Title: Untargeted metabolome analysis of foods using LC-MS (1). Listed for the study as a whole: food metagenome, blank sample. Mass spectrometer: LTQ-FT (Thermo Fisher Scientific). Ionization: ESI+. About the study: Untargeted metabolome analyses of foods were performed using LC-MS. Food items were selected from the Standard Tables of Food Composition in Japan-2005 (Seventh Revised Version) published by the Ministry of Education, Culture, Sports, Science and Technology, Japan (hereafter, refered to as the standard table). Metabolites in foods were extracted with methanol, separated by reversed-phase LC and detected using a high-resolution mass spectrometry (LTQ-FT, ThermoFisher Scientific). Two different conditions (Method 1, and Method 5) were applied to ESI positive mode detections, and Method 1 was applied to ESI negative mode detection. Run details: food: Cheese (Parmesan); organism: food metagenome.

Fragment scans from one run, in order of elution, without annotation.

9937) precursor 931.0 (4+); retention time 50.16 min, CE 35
[
857.6|98
873.7|99
876.6|116
901.9|1000
994.1|143
1094.5|353
1164.6|666
1202.4|104
1995.0|118
1999.7|316
]

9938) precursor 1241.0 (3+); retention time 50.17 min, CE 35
[
1131.5|1000
1165.0|692
1202.8|522
1286.2|980
1314.6|517
1413.0|589
1491.1|887
1641.4|906
1642.2|603
1997.1|456
]

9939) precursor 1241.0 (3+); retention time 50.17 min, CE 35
[
1900.5|617
1903.1|1000
1917.7|359
1932.4|578
1943.5|409
1968.9|641
1980.1|344
1988.2|392
1990.7|498
1999.4|396
]

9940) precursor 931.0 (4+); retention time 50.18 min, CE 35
[
857.8|129
876.8|112
902.0|1000
994.2|115
1094.8|295
1131.4|144
1164.7|639
1229.4|121
1286.0|105
1926.4|115
]

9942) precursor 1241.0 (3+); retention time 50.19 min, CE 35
[
1131.5|1000
1151.8|445
1164.6|537
1202.6|688
1286.0|872
1286.9|420
1490.8|545
1641.4|606
1642.1|718
1975.5|482
]

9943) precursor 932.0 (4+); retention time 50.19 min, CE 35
[
876.7|134
902.0|1000
994.2|135
1094.7|406
1131.3|163
1164.2|180
1164.9|530
1285.9|146
1314.4|159
1984.1|216
]

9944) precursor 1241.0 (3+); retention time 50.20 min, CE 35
[
1946.6|286
1949.1|347
1951.2|504
1960.0|1000
1983.5|341
1985.0|202
1987.6|220
1991.4|263
1998.2|212
1999.1|497
]

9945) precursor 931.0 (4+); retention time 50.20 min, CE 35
[
1722.5|178
1853.8|171
1915.2|172
1931.3|180
1951.5|624
1953.1|1000
1955.1|191
1964.3|208
1966.7|354
1979.8|241
]

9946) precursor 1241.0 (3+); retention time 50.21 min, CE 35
[
1131.5|1000
1132.3|844
1165.1|844
1203.0|745
1286.1|673
1286.9|842
1315.3|531
1491.1|747
1642.2|1000
1993.2|459
]

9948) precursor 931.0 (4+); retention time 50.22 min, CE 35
[
1858.9|145
1924.8|71
1945.2|152
1952.5|1000
1959.9|105
1966.3|109
1972.3|118
1973.9|102
1982.3|185
1986.4|105
]

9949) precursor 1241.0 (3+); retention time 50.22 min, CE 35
[
1855.6|156
1947.5|1000
1956.0|295
1959.9|218
1965.6|127
1985.0|453
1986.7|107
1997.1|100
1998.1|343
1999.5|555
]

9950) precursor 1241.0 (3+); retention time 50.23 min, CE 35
[
1131.5|587
1132.2|608
1165.2|718
1202.9|814
1286.0|459
1286.7|419
1413.1|604
1491.2|733
1641.9|1000
1642.7|501
]

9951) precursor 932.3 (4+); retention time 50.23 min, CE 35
[
857.9|80
873.9|74
876.9|124
902.2|1000
1094.8|271
1131.5|113
1165.0|564
1202.7|89
1229.5|85
1285.9|78
]

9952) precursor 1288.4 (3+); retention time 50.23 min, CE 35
[
1404.2|523
1924.3|231
1963.9|789
1979.5|747
1980.8|384
1986.0|317
1988.4|1000
1989.5|314
1997.3|924
1998.3|722
]

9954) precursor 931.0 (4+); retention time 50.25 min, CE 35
[
1899.4|496
1918.1|354
1931.8|583
1939.0|378
1955.7|1000
1964.2|421
1969.7|815
1978.0|352
1980.5|658
1985.2|692
]

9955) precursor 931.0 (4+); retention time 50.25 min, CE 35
[
877.3|94
902.2|1000
994.7|103
1094.9|301
1131.4|136
1132.2|93
1164.6|245
1165.2|436
1202.7|94
1229.5|120
]

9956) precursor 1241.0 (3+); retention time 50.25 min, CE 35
[
1131.5|704
1132.2|834
1165.1|890
1202.9|903
1286.7|646
1314.9|695
1413.1|690
1491.2|834
1641.9|1000
1642.6|583
]

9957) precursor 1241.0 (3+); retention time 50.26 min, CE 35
[
1132.0|638
1132.9|462
1165.4|706
1185.5|422
1203.2|1000
1287.1|558
1315.4|591
1414.0|523
1492.0|703
1642.4|897
]

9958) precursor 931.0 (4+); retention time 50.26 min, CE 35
[
858.1|92
902.5|1000
1095.0|274
1095.8|122
1165.3|639
1230.0|108
1910.2|233
1954.1|282
1992.3|224
1995.9|367
]

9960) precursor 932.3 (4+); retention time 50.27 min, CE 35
[
857.8|94
877.0|130
902.2|1000
994.4|136
1094.8|377
1131.4|102
1165.0|677
1202.7|87
1286.0|102
1314.6|95
]

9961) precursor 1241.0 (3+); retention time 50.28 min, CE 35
[
1131.9|824
1132.6|399
1165.4|699
1203.1|691
1286.4|363
1287.3|639
1413.6|457
1491.1|302
1491.9|665
1642.3|1000
]

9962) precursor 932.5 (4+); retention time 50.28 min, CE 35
[
820.6|81
874.1|101
877.2|133
902.5|1000
1095.1|335
1131.4|103
1165.3|579
1203.0|139
1286.8|79
1969.0|203
]

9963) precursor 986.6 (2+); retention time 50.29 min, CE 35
[
1877.3|582
1885.1|499
1906.6|559
1932.4|406
1941.7|1000
1954.9|354
1956.2|719
1957.7|758
1960.0|903
1969.9|504
]

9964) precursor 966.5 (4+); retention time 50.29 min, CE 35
[
903.2|146
929.3|788
936.4|801
1057.7|177
1130.2|131
1403.7|212
1918.8|121
1971.0|127
1980.3|327
1998.6|1000
]

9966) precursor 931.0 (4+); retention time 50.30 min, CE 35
[
877.2|128
902.4|1000
1095.1|249
1132.3|111
1165.2|553
1202.9|140
1230.1|117
1286.4|109
1986.0|96
1988.3|90
]

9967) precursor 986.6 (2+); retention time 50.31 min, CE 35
[
1799.3|130
1895.4|488
1896.8|93
1932.6|101
1943.3|528
1954.6|94
1956.6|128
1959.9|156
1970.7|1000
1971.3|270
]

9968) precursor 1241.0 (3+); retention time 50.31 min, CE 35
[
1131.9|590
1132.9|443
1165.5|476
1203.3|298
1286.4|455
1287.4|414
1413.6|369
1491.6|314
1642.5|1000
1948.5|334
]

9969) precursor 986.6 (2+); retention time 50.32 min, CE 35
[
827.5|646
926.5|94
1009.8|78
1127.9|77
1145.7|1000
1727.9|297
1927.6|82
1929.5|76
1939.5|98
1943.5|76
]

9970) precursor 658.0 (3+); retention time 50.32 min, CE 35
[
245.2|226
524.0|331
573.3|911
573.9|168
583.4|620
827.5|1000
864.7|313
1046.6|362
1145.7|874
1146.8|248
]

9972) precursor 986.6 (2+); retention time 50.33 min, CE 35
[
827.4|118
1145.7|163
1900.1|77
1908.6|123
1910.5|437
1937.7|129
1944.6|869
1957.4|1000
1965.4|157
1973.6|145
]
